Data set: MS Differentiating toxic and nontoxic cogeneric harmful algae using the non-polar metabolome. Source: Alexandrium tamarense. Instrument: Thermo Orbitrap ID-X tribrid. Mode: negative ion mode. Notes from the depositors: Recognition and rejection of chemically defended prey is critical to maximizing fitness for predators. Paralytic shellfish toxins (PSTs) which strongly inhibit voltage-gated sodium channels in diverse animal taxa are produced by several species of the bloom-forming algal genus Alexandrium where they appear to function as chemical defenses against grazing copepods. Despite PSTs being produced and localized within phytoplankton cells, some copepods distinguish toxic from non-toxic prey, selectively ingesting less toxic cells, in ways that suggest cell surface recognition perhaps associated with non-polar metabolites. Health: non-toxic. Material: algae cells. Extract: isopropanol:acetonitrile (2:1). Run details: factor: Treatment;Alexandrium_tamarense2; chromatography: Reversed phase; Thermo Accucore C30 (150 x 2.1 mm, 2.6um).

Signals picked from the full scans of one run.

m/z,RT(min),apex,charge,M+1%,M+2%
1047.714,6.47,4.1e5,1,78,23
629.491,6.47,2.3e5,1,40,-
805.729,6.47,2.0e5,-,-,-
943.688,6.47,1.6e5,1,63,-
1288.036,6.48,3.9e5,1,85,38
743.677,6.48,3.7e5,1,55,22
747.687,6.48,2.5e5,-,-,-
713.528,6.48,2.1e5,-,-,-
1003.713,6.48,1.9e5,1,57,-
481.463,6.48,1.9e5,1,46,-
467.448,6.48,1.6e5,-,-,-
876.627,6.49,1.2e6,1,54,16
579.535,6.49,5.2e5,-,-,-
751.515,6.49,3.4e5,-,-,-
1234.044,6.49,3.3e5,1,86,-
755.539,6.49,3.3e5,1,40,34
745.599,6.49,2.8e5,1,55,-
983.540,6.49,2.2e5,1,88,-
248.961,6.49,2.0e5,-,-,-
746.711,6.49,1.9e5,-,-,-
1062.065,6.49,1.8e5,1,71,-
661.650,6.49,1.6e5,-,-,-
705.677,6.50,1.1e6,1,51,15
825.662,6.50,7.3e5,1,55,-
851.677,6.50,4.7e5,-,-,-
825.641,6.50,4.2e5,1,52,-
1262.037,6.50,3.9e5,1,73,34
919.689,6.50,2.9e5,1,49,-
830.621,6.50,1.8e5,1,71,-
951.709,6.51,1.1e6,1,61,23
799.646,6.51,8.0e5,1,43,-
877.608,6.51,6.5e5,1,55,-
809.575,6.51,5.2e5,1,60,18
921.704,6.51,3.5e5,1,56,-
895.704,6.51,3.0e5,1,58,-
543.504,6.51,2.4e5,-,-,-
723.578,6.51,2.2e5,-,-,-
715.573,6.51,2.1e5,1,49,-
748.691,6.51,2.0e5,-,-,-
665.536,6.51,1.9e5,-,-,-
692.664,6.51,1.9e5,-,-,-
779.616,6.51,1.8e5,1,67,-
801.662,6.52,9.3e5,1,61,19
791.583,6.52,5.0e5,1,57,-
749.703,6.52,3.4e5,1,54,-
721.672,6.52,2.9e5,-,-,-
947.720,6.52,2.6e5,1,80,-
708.547,6.52,2.2e5,-,-,-
1481.895,6.52,1.8e5,-,-,-
808.578,6.52,1.7e5,-,-,-
1084.730,6.52,1.6e5,1,77,-
623.573,6.53,1.3e6,1,49,11
709.543,6.53,8.0e5,1,51,-
907.602,6.53,3.6e5,1,71,-
835.590,6.53,3.0e5,1,74,-
911.698,6.53,2.9e5,1,61,-
721.599,6.53,2.0e5,-,-,-
776.722,6.53,1.8e5,-,-,-
719.656,6.53,1.8e5,-,-,-
1085.644,6.53,1.8e5,1,83,-
671.619,6.53,1.7e5,-,-,-
763.719,6.54,6.1e5,1,49,20
961.638,6.54,5.8e5,1,73,43
885.683,6.54,5.3e5,1,53,-
293.176,6.54,5.1e5,-,-,-
563.540,6.54,3.0e5,1,48,-
819.745,6.54,2.9e5,1,59,-
580.539,6.54,2.8e5,-,-,-
789.734,6.54,2.4e5,1,71,-
633.582,6.54,2.4e5,-,-,-
173.435,6.54,2.3e5,-,-,-
847.776,6.54,2.2e5,1,61,-
1099.713,6.54,2.2e5,1,89,-
960.642,6.54,1.9e5,-,-,-
649.614,6.54,1.8e5,1,50,-
845.761,6.54,1.6e5,1,54,-
733.543,6.55,5.6e5,1,40,-
299.099,6.55,4.9e5,-,-,-
549.527,6.55,3.4e5,1,41,-
719.532,6.55,3.1e5,-,-,-
345.104,6.55,2.6e5,-,-,-
1349.820,6.55,2.3e5,1,68,-
763.682,6.55,2.1e5,-,-,-
691.624,6.55,1.9e5,-,-,-
605.551,6.56,5.7e5,1,44,-
1395.348,6.56,5.5e5,1,97,-
777.734,6.56,3.6e5,1,46,-
745.708,6.56,3.2e5,-,-,-
876.380,6.56,3.1e5,1,59,-
667.878,6.56,2.9e5,2,87,-
757.693,6.57,2.0e5,1,59,-
168.836,6.57,1.8e5,-,-,-
1358.748,6.58,4.1e5,1,72,35
170.833,6.58,2.6e5,-,-,-
710.594,6.58,3.9e5,-,-,-
747.724,6.58,2.9e5,1,57,-
681.615,6.58,2.5e5,1,50,-
962.718,6.58,1.7e5,-,-,-
961.714,6.58,1.7e5,-,-,-
997.699,6.59,2.9e5,1,86,-
